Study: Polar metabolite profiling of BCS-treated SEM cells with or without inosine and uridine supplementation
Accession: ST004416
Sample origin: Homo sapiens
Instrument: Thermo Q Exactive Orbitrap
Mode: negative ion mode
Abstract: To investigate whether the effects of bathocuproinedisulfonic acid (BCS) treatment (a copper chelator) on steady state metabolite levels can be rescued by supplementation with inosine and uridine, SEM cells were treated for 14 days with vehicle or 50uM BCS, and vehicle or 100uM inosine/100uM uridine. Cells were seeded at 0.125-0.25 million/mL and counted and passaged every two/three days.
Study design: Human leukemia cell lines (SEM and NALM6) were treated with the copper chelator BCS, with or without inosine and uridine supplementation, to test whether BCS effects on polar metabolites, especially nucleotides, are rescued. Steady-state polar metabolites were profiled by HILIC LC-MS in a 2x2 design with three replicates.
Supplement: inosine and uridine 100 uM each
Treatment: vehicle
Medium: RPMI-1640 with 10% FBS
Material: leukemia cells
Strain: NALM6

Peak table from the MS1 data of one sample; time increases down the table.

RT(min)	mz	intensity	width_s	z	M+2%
6.75	249.062	6.0e5	35	-	-
6.75	390.049	5.1e5	24	-	-
6.75	228.993	4.7e5	21	-	-
6.75	349.058	4.2e5	28	-	-
6.75	379.069	3.3e5	16	-	-
6.75	584.977	3.2e5	17	-	-
6.75	277.943	3.1e5	27	-	-
6.75	291.008	3.0e5	25	-	-
6.75	98.025	2.8e5	58	-	-
6.75	395.168	2.3e5	9	-	-
6.75	245.972	2.3e5	22	-	-
6.75	379.088	2.3e5	44	-	-
6.75	391.088	2.2e5	25	-	-
6.75	251.997	2.0e5	15	-	-
6.75	404.086	1.7e5	16	-	-
6.75	389.073	1.5e5	10	-	-
6.75	112.005	1.4e5	22	-	-
6.75	129.026	1.3e5	14	-	-
6.75	237.062	1.0e5	9	-	-
6.77	173.083	5.6e5	12	-	-
6.77	217.036	4.9e5	30	-	-
6.77	334.058	2.5e5	21	-	-
6.77	152.982	1.7e5	9	-	-
6.77	347.043	1.6e5	24	-	-
6.77	118.006	9.3e4	10	-	-
6.78	196.980	9.5e5	5	-	-
6.78	174.985	6.7e5	7	-	-
6.78	408.059	6.5e5	8	-	-
6.78	153.994	5.9e5	7	-	-
6.78	435.078	3.0e5	21	-	-
6.78	151.998	3.0e5	10	-	-
6.78	291.083	2.5e5	29	-	-
6.78	320.063	2.0e5	17	-	-
6.78	409.079	1.9e5	19	-	-
6.78	189.053	1.6e5	14	-	-
6.78	118.016	1.6e5	20	-	-
6.78	421.079	1.6e5	25	-	-
6.78	94.996	1.6e5	10	-	-
6.78	134.048	1.5e5	7	-	-
6.78	378.074	1.3e5	12	-	-
